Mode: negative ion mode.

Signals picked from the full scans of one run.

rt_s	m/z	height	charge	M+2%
655	112.988	9.2e0	-	-
655	136.893	8.1e0	-	-
655	256.100	6.1e0	-	-
656	142.890	1.5e1	-	-
656	270.868	7.1e0	-	-
657	101.936	4.8e0	-	-
658	324.741	4.1e0	-	-
659	199.852	1.0e1	-	-
661	140.897	1.2e1	-	-
663	300.804	9.1e0	-	-
664	200.895	2.2e1	-	-
664	117.926	1.8e1	-	-
664	143.896	1.4e1	-	-
665	164.895	2.4e1	-	-
665	101.968	1.1e1	-	-
665	104.933	4.8e0	-	-
666	146.900	2.0e1	-	-
666	144.893	1.8e1	-	-
666	145.898	1.2e1	-	-
667	485.293	1.0e1	-	-
668	102.952	1.4e1	-	-
669	180.843	1.0e1	-	-
669	134.894	1.0e1	-	-
669	148.899	9.6e0	-	-
669	277.147	5.1e0	-	-
670	156.895	2.4e1	-	-
670	118.925	1.0e1	-	-
670	103.920	6.1e0	-	-
672	146.897	2.0e1	-	-
672	174.863	1.9e1	-	-
672	198.895	5.1e0	-	-
673	144.889	2.6e1	-	-
673	142.882	7.8e0	-	-
673	342.856	5.1e0	-	-
675	159.892	2.6e1	-	-
675	117.927	1.3e1	-	-
675	240.860	7.1e0	-	-
676	154.944	4.1e0	-	-
677	178.845	1.6e1	-	-
677	136.895	9.5e0	-	-
679	100.935	2.3e1	-	-
679	270.866	6.1e0	-	-
681	202.892	1.0e1	-	-
682	190.852	2.4e0	-	-
683	270.861	7.9e0	-	-
683	319.758	5.1e0	-	-
686	143.902	1.2e1	-	-
686	264.811	6.1e0	-	-
687	112.987	1.4e1	-	-
687	137.010	1.0e1	-	-
687	260.811	8.1e0	-	-
688	190.890	1.0e1	-	-
689	485.274	1.2e1	-	-
689	114.935	6.1e0	-	-
689	342.839	5.1e0	-	-
690	143.897	1.4e1	-	-
690	125.931	6.1e0	-	-
691	117.928	1.4e1	-	-
691	188.883	3.0e0	-	-
692	176.850	1.3e1	-	-
692	256.832	6.1e0	-	-
693	144.900	2.3e1	-	-
693	265.147	1.8e1	-	-
696	142.893	1.0e1	-	-
696	148.899	1.0e1	-	-
697	164.891	2.2e1	-	-
698	146.898	1.8e1	-	-
698	118.928	8.1e0	-	-
700	266.152	6.1e0	-	-
701	401.805	7.1e0	-	-
701	187.889	4.1e0	-	-
702	485.273	1.2e1	-	-
702	190.886	1.0e1	-	-
705	486.288	7.1e0	-	-
706	188.886	7.1e0	-	-
706	101.935	6.4e0	-	-
707	134.895	1.2e1	-	-
707	216.841	6.1e0	-	-
708	144.892	2.5e1	-	-
708	136.891	1.4e1	-	-
708	174.861	1.2e1	-	-
708	143.897	1.1e1	-	-
708	101.965	7.1e0	-	-
709	137.011	1.1e1	-	-
710	129.935	5.1e0	-	-
712	164.894	2.3e1	-	-
712	102.939	1.2e1	-	-
713	146.894	1.8e1	-	-
713	486.277	5.1e0	-	-
715	485.284	1.8e1	-	-
715	202.891	8.1e0	-	-
717	140.895	9.1e0	-	-
719	302.793	6.1e0	-	-
720	161.895	1.8e1	-	-
720	102.935	9.1e0	-	-
720	201.886	7.1e0	-	-
721	156.892	1.7e1	-	-
722	144.889	2.3e1	-	-
722	337.208	9.1e0	-	-
722	102.949	6.5e0	-	-
